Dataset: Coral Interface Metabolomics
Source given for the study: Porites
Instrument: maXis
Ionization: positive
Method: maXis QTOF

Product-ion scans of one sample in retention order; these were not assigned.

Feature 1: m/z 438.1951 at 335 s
m/z: 80.9308,120.0770,123.0633,137.0054,137.0822,139.0257,303.1144,405.1107,419.1706,438.1913
Relative: 23,20,16,15,18,16,25,19,17,100

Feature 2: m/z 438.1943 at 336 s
m/z: 91.0408,124.0224,125.0807,180.9436,202.0640,264.0789,303.1144,316.2107,398.7224,438.1916
Relative: 19,16,14,14,16,13,13,16,14,100

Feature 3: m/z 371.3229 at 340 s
m/z: 81.0560,81.9751,109.0878,111.0641,111.1060,122.9970,190.8357,192.8320,260.0558,268.2576
Relative: 15,17,13,12,16,13,14,15,14,100

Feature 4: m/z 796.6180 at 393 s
m/z: 116.9095,184.0651,185.0041,316.7765,318.0515,365.0952,371.2132,397.0450,485.0531,557.3881
Relative: 16,100,13,12,14,13,18,14,14,14

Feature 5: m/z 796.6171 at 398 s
m/z: 125.0207,131.0674,184.0635,237.1678,321.2823,454.7504,550.6643,645.0163,698.3071,796.6219
Relative: 14,12,100,13,13,12,13,13,12,17

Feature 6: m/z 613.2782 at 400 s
m/z: 150.0323,195.1249,206.0825,274.2314,289.8477,335.1362,337.0994,338.0939,372.1639,532.4523
Relative: 19,19,18,18,19,19,100,21,18,23

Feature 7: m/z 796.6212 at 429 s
m/z: 93.0572,118.0733,184.0652,185.0706,273.9157,300.1660,311.1201,391.0317,450.7538,796.6274
Relative: 9,12,100,23,9,10,10,9,9,35

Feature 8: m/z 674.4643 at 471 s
m/z: 107.0348,267.1186,268.1229,323.1796,324.1862,415.1734,433.1823,471.2354,489.2495,527.3211
Relative: 26,56,21,100,49,44,22,20,26,18

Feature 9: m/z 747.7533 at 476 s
m/z: 184.0685,314.7743,367.7843,372.7340,374.7300,422.7792,425.7350,428.7013,430.6967,482.7364
Relative: 33,36,31,100,60,27,36,56,30,28

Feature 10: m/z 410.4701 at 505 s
m/z: 112.0597,149.0138,176.9781,178.0883,186.2122,192.1042,243.3089,279.0888,353.3257,410.4678
Relative: 10,11,11,13,10,8,9,9,10,100

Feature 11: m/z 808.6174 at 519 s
m/z: 86.0831,147.0377,165.0933,184.0650,185.0727,208.1569,533.6045,538.6492,664.5494,690.9938
Relative: 14,15,14,100,29,16,14,14,13,13

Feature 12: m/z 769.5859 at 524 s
m/z: 175.1427,184.0648,254.8210,256.8139,334.8386,371.1518,374.7267,391.8381,432.6926,606.5503
Relative: 18,100,19,18,16,16,26,15,17,21

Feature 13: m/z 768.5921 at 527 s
m/z: 103.0269,184.0646,198.8598,371.7763,372.7304,372.8043,422.7679,428.6959,430.6851,488.6559
Relative: 13,100,13,22,16,13,13,26,19,13

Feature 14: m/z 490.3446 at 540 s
m/z: 247.1310,305.1246,306.1327,361.1860,362.1931,373.1531,417.2519,418.2641,473.3066,474.3216
Relative: 9,46,21,100,26,9,27,21,11,9

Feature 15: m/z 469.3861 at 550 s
m/z: 82.9286,152.0065,194.9946,242.2775,254.8161,270.8645,413.0602,417.3702,467.5400,469.3839
Relative: 10,12,10,10,10,10,11,10,16,100

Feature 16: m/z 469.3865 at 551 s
m/z: 82.9269,147.0116,162.0148,164.8512,168.0392,209.1108,344.1647,466.5307,467.5286,469.3875
Relative: 10,12,14,11,12,11,11,16,13,100

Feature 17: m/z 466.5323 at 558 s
m/z: 85.0890,124.9251,147.0014,210.9828,214.2475,242.2800,281.1648,310.2193,406.1237,466.5316
Relative: 4,2,2,2,4,2,2,2,2,100

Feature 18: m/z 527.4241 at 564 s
m/z: 113.0461,142.8942,153.1088,182.8929,203.9873,213.0786,291.9973,314.2976,373.1922,527.4283
Relative: 16,12,13,13,12,13,13,13,13,100

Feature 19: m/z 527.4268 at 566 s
m/z: 168.0284,169.0272,184.8826,200.2034,208.0766,210.0830,255.2318,324.9525,351.2065,527.4283
Relative: 13,12,13,13,13,12,12,13,12,100

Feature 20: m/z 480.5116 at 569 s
m/z: 103.9978,228.2297,256.2633,282.2725,292.0482,300.8065,337.0957,371.1635,464.5570,480.5096
Relative: 13,16,21,14,15,15,14,14,15,100

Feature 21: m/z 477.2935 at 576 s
m/z: 82.9291,88.0656,138.0570,191.0312,228.2282,256.2608,257.2621,271.3160,277.0965,357.1436
Relative: 30,39,31,39,47,100,44,34,30,34

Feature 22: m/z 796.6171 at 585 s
m/z: 97.0518,104.0281,124.9961,184.0648,185.0656,254.8265,256.8141,395.2442,740.2922,794.6013
Relative: 9,8,8,100,12,11,9,8,8,11

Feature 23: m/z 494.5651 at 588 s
m/z: 220.0646,242.2740,249.8578,255.0537,270.3104,272.2891,363.1567,365.1848,492.5489,494.5627
Relative: 7,10,5,6,6,6,6,6,5,100

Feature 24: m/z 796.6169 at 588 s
m/z: 184.0644,185.0668,193.0697,254.8150,278.1229,359.0731,388.7662,434.6879,585.3641,796.6225
Relative: 100,24,12,13,13,14,12,12,12,19

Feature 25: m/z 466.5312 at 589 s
m/z: 82.9265,103.9949,150.9955,179.0310,193.0667,242.2707,243.2805,273.9841,306.8179,466.5320
Relative: 7,10,9,8,8,8,8,7,12,100

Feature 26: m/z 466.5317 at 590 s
m/z: 85.0880,98.9020,125.9117,159.0247,200.8510,224.0137,250.0626,270.3217,349.1681,466.5366
Relative: 12,10,9,11,9,12,9,11,13,100

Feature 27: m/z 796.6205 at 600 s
m/z: 151.8619,184.0662,185.0724,211.0379,260.8136,312.7868,403.1530,426.9973,463.2388,796.6146
Relative: 15,100,12,15,13,16,12,13,12,24

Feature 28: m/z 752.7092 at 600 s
m/z: 372.7330,374.7353,428.7010,429.7241,430.6916,432.6929,434.6893,485.7024,488.6582,541.6533
Relative: 27,34,30,22,80,100,23,18,16,17

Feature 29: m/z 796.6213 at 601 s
m/z: 111.9734,146.0413,168.0542,184.0649,196.8560,232.0586,420.7336,532.6084,659.3479,796.6115
Relative: 12,13,15,100,18,12,11,11,12,13

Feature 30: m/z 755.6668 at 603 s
m/z: 254.8138,256.8129,430.6921,432.6992,434.6886,436.6921,486.6586,488.6510,490.6536,546.6095
Relative: 44,27,35,79,31,29,26,100,88,33

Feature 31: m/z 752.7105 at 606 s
m/z: 372.7279,374.7294,427.7326,428.6922,430.6931,432.6899,434.6874,486.6572,487.6950,488.6527
Relative: 27,30,34,32,83,100,32,29,33,36

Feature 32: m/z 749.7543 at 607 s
m/z: 256.8140,370.7383,372.7337,374.7318,425.7365,428.6973,429.7268,430.6946,432.6927,483.6972
Relative: 35,31,38,60,46,38,32,100,50,30

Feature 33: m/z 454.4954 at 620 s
m/z: 113.0488,163.0939,198.2108,225.8796,227.2423,254.2782,256.2900,282.3210,436.4849,454.4948
Relative: 12,12,15,11,18,19,11,15,14,100

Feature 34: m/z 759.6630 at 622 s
m/z: 256.8185,372.7315,430.6919,434.6825,436.6835,488.6545,490.6512,544.6116,546.6121,548.6075
Relative: 25,23,23,29,35,50,100,38,69,57

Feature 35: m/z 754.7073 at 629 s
m/z: 370.7383,430.6935,432.6954,434.6914,436.6917,486.6552,487.6945,488.6544,489.7003,544.6121
Relative: 15,62,100,51,20,25,21,55,19,23

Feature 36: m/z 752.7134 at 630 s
m/z: 254.8142,258.8109,370.7401,374.7336,378.7317,428.7031,430.6968,432.6928,434.6852,488.6542
Relative: 36,27,24,43,29,34,100,64,41,71

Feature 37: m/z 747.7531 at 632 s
m/z: 370.7379,372.7332,374.7346,376.7214,423.7473,425.7401,427.7339,428.6994,429.7317,430.7004
Relative: 25,71,61,22,20,55,55,38,21,100

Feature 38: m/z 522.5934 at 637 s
m/z: 80.9326,82.9303,140.8908,184.9690,298.3568,321.1186,343.2090,363.1153,520.5842,522.5935
Relative: 12,20,15,12,13,12,13,12,23,100

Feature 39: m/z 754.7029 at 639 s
m/z: 254.8180,256.8165,372.7360,378.7273,430.6955,432.6903,434.6874,486.6557,488.6510,490.6518
Relative: 29,26,26,26,71,79,44,42,100,81

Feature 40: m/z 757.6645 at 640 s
m/z: 254.8147,370.7381,374.7310,430.6946,432.6905,434.6867,486.6535,488.6530,490.6508,546.6111
Relative: 39,24,25,26,68,33,50,81,100,26

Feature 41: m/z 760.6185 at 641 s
m/z: 430.6956,488.6537,490.6502,543.6508,544.6096,546.6130,547.6404,548.6119,550.6048,602.5565
Relative: 30,48,84,34,28,61,30,100,68,34

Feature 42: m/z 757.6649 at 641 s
m/z: 256.8160,372.7375,430.7000,432.6901,434.6848,485.6980,487.6937,490.6506,546.6139,548.6011
Relative: 34,59,32,58,85,30,31,100,36,28

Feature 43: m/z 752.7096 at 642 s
m/z: 314.7755,372.7400,376.7325,427.7366,428.6950,430.6944,432.6936,434.6882,488.6537,490.6501
Relative: 23,51,26,34,27,100,71,46,67,34

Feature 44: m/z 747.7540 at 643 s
m/z: 316.7724,367.7770,370.7375,372.7335,374.7358,425.7355,427.7354,428.6972,430.6960,483.6976
Relative: 22,26,35,100,64,40,31,26,40,27

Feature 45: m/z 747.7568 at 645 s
m/z: 370.7393,372.7385,374.7345,427.7365,428.6992,429.7374,430.6984,432.6910,480.7411,482.7411
Relative: 56,69,100,62,39,42,40,51,37,42

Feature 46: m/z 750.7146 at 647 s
m/z: 254.8205,372.7352,374.7335,376.7338,428.6975,430.6951,432.6929,483.6994,485.6931,488.6534
Relative: 24,42,30,27,30,77,100,23,34,38

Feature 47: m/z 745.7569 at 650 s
m/z: 314.7755,369.7773,370.7356,371.7690,372.7347,374.7326,425.7347,427.7317,428.6992,430.6920
Relative: 33,61,47,30,100,50,47,35,40,53

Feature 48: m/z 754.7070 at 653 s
m/z: 256.8141,372.7332,374.7369,428.6927,430.6934,432.6913,434.6905,486.6565,488.6562,490.6514
Relative: 34,58,33,34,93,100,39,54,76,57

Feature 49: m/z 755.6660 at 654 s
m/z: 256.8157,258.8125,372.7358,430.6920,432.6931,434.6884,486.6530,487.6880,488.6522,490.6516
Relative: 27,23,26,40,82,51,33,29,100,81

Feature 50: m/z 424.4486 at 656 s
m/z: 88.0600,140.8971,200.1936,228.2230,237.1099,243.2407,293.1196,351.1804,422.3762,424.4471
Relative: 19,12,35,19,12,14,12,11,11,100

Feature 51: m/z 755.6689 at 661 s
m/z: 254.8197,372.7404,374.7313,428.7008,430.6958,432.6894,434.6888,436.6833,486.6561,488.6511
Relative: 47,56,37,35,36,58,72,33,45,100

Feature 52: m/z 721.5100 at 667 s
m/z: 186.1208,307.1098,314.7752,495.2707,551.3325,552.3345,607.3975,608.3970,663.4614,685.4374
Relative: 17,17,18,29,47,20,42,18,20,100

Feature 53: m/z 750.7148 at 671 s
m/z: 372.7367,374.7324,376.7307,428.6960,430.6953,432.6905,434.6887,483.6956,485.6931,486.6612
Relative: 52,49,75,63,100,99,45,45,55,66

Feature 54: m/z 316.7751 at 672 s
m/z: 80.9348,82.9289,138.8998,143.9712,189.1053,196.0795,207.1208,256.1050,314.3557,315.1773
Relative: 64,67,62,65,68,64,62,100,66,77

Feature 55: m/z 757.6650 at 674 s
m/z: 254.8170,256.8140,258.8125,372.7383,428.6948,432.6917,434.6915,488.6526,490.6511,546.6163
Relative: 41,41,39,41,34,64,34,76,100,51

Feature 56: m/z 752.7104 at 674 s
m/z: 254.8185,256.8162,372.7313,374.7339,430.6944,432.6887,434.6890,485.6977,486.6579,488.6555
Relative: 36,40,54,76,89,100,39,48,36,88

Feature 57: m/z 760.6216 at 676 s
m/z: 254.8175,428.6952,430.6962,432.6929,434.6931,488.6538,490.6513,546.6140,548.6121,550.6122
Relative: 29,48,41,59,31,71,100,53,90,60

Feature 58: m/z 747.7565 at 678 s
m/z: 370.7388,372.7365,374.7304,376.7277,425.7389,427.7360,428.6972,430.6963,432.6959,483.6992
Relative: 40,100,56,39,27,68,69,66,32,23

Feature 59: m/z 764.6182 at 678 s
m/z: 256.8177,374.7306,430.6938,432.6894,488.6529,490.6534,546.6134,548.6089,550.6054,606.5705
Relative: 39,42,48,57,42,62,29,100,50,45

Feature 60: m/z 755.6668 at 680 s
m/z: 254.8181,428.6920,430.6958,432.6913,434.6866,486.6534,488.6559,490.6519,492.6515,546.6091
Relative: 42,47,50,100,44,66,94,65,44,38
